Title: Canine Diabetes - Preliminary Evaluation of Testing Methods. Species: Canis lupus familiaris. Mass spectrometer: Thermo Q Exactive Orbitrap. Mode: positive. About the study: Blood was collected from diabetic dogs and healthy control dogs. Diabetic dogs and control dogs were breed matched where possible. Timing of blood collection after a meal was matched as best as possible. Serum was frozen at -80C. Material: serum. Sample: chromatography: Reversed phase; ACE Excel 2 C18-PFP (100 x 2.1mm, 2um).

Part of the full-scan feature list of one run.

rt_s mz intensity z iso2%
49 144.992 2.2e5 - -
49 126.053 2.2e5 - -
49 184.063 4.0e5 - -
49 139.075 3.4e5 - -
49 99.055 3.2e5 - -
49 149.034 3.0e5 - -
49 153.091 2.7e5 - -
49 233.063 2.2e5 - -
50 146.081 6.9e5 - -
50 115.087 5.6e5 - -
50 89.035 2.6e5 - -
50 188.022 2.4e5 - -
50 187.057 1.1e6 - -
50 191.102 6.9e5 - -
50 88.023 6.5e5 - -
50 113.096 3.6e5 - -
50 129.054 1.1e6 - -
50 101.060 9.7e5 - -
50 81.521 6.7e5 - -
50 204.030 6.1e5 - -
50 131.533 5.7e5 - -
50 173.042 3.7e5 - -
50 111.055 3.6e5 - -
50 321.078 1.6e5 - -
50 228.107 1.6e5 - -
50 142.061 1.6e5 - -
50 157.122 5.7e5 - -
50 275.134 4.7e5 - -
50 111.044 4.6e5 - -
50 114.055 4.3e5 - -
50 246.181 3.5e5 - -
50 130.525 3.5e5 - -
50 156.026 3.2e5 - -
50 100.029 2.3e5 - -
50 177.086 2.2e5 - -
50 74.071 1.6e5 - -
50 114.091 1.6e5 - -
50 129.091 9.6e5 - -
50 231.010 7.7e5 - -
50 111.080 3.5e5 - -
50 131.070 3.1e5 - -
50 249.027 2.8e5 - -
50 150.071 2.1e5 - -
50 97.065 1.9e5 - -
51 134.045 8.0e5 - -
51 127.075 6.4e5 - -
51 127.112 4.5e5 - -
51 205.081 4.3e5 - -
51 131.930 3.4e5 - -
51 95.085 1.8e5 - -
51 191.150 1.1e6 - -
51 137.081 8.5e5 - -
51 226.055 7.9e5 - -
51 133.049 6.0e5 - -
51 191.018 3.9e5 - -
51 159.062 3.7e5 - -
51 200.023 3.6e5 - -
51 119.070 3.4e5 - -
51 262.102 2.3e5 - -
51 153.127 2.1e5 - -
51 147.065 1.3e6 - -
51 231.133 9.6e5 1 -
51 266.123 4.4e5 - -
51 160.034 3.0e5 - -
51 165.076 2.8e5 - -
51 117.536 2.5e5 - -
51 152.043 2.0e5 - -
51 122.528 1.9e5 - -
51 198.025 1.9e5 - -
51 148.018 1.8e5 - -
51 141.091 5.1e5 - -
51 247.139 3.1e5 - -
51 124.525 2.3e5 - -
51 211.043 7.6e5 - -
51 134.027 4.5e5 - -
51 172.956 4.1e5 - -
51 112.050 2.9e5 - -
51 83.049 2.0e5 - -
51 206.113 1.6e5 - -
52 335.094 3.1e5 - -
52 143.526 3.0e5 - -
52 188.102 2.9e5 - -
52 151.039 2.5e5 - -
52 122.060 1.8e5 - -
52 85.028 7.3e5 - -
52 161.092 6.7e5 - -
52 257.073 6.3e5 - -
52 246.144 5.1e5 - -
52 365.104 4.6e5 - -
52 103.050 4.5e5 - -
52 149.940 3.3e5 - -
52 330.139 2.6e5 - -
52 360.149 2.6e5 - -
52 123.044 2.4e5 - -
52 235.092 2.3e5 - -
52 334.232 1.8e5 - -
52 295.102 1.7e5 - -
52 200.044 1.7e5 - -
52 88.076 5.7e5 - -
52 199.063 2.6e5 - -
52 211.551 1.8e5 - -
52 254.149 7.4e5 - -
52 226.118 6.9e5 - -
52 249.155 2.2e5 - -
52 139.531 6.4e5 - -
52 138.074 3.3e5 - -
52 166.107 2.7e5 - -
53 278.080 5.4e5 1 -
53 189.087 2.5e5 - -
53 106.086 2.1e5 - -
53 183.076 3.5e5 - -
53 138.079 3.0e5 - -
53 104.034 2.8e5 - -
54 136.043 1.1e6 - -
54 98.057 5.5e5 - -
54 143.959 1.8e5 - -
54 158.961 9.7e5 - -
54 152.141 4.6e5 - -
54 144.077 1.6e5 - -
54 92.522 2.3e5 - -
54 207.170 4.8e5 - -
54 130.086 4.5e5 - -
54 131.081 2.2e5 - -
55 90.091 4.0e5 - -
55 86.071 3.7e5 - -
55 198.018 3.2e5 - -
55 245.160 2.8e5 - -
55 81.521 8.7e5 - -
55 70.013 8.3e5 - -
55 231.144 4.4e5 - -
55 152.022 2.7e5 - -
55 140.029 2.4e5 - -
55 148.015 2.3e5 - -
55 123.594 2.2e5 - -
55 160.071 1.8e5 - -
55 173.092 8.4e5 - -
55 128.521 7.7e5 - -
55 143.056 6.8e5 - -
55 171.992 3.9e5 - -
55 212.100 3.0e5 - -
55 109.101 2.7e5 - -
55 127.086 2.6e5 - -
55 155.034 1.9e5 - -
55 211.043 1.0e6 - -
55 206.088 9.2e5 - -
55 143.107 6.9e5 - -
55 143.526 6.8e5 - -
55 164.037 2.6e5 - -
55 243.003 2.1e5 - -
55 99.080 2.0e5 - -
56 137.526 4.0e5 - -
56 171.101 2.9e5 - -
56 293.206 2.4e5 - -
56 134.521 2.0e5 - -
56 199.169 2.0e5 - -
56 110.009 1.7e5 - -
56 186.087 1.7e5 - -
56 253.126 2.3e5 - -
56 136.507 2.1e5 - -
56 184.060 1.6e5 - -
56 163.110 9.4e5 - -
56 237.180 4.3e5 - -
56 106.050 2.3e5 - -
56 139.062 1.9e5 - -
56 297.152 1.6e5 - -
56 274.091 1.9e5 - -
56 184.094 1.3e6 1 -
56 184.985 6.4e5 - -
56 176.091 4.4e5 - -
56 143.070 3.7e5 - -
56 88.039 3.5e5 - -
56 139.112 3.1e5 - -
56 200.995 2.9e5 - -
56 176.971 2.7e5 - -
56 157.974 2.4e5 - -
56 169.122 2.3e5 - -
56 133.072 2.1e5 - -
56 121.050 2.1e5 - -
56 180.990 2.0e5 - -
56 177.980 2.0e5 - -
56 155.070 1.9e5 - -
56 185.023 1.6e5 - -
57 279.191 6.5e5 - -
57 97.076 3.2e5 - -
57 111.039 2.4e5 - -
57 126.998 2.1e5 - -
57 185.153 2.7e5 - -
57 145.035 1.7e5 - -
57 155.106 3.5e5 - -
57 186.956 2.7e5 - -
57 130.008 2.6e5 - -
57 108.536 2.6e5 - -
57 138.022 2.3e5 - -
57 123.117 2.1e5 - -
57 82.026 2.1e5 - -
57 126.022 1.7e5 - -
57 100.033 3.0e5 - -
57 157.061 7.0e5 - -
57 171.138 4.2e5 - -
57 168.032 3.7e5 - -
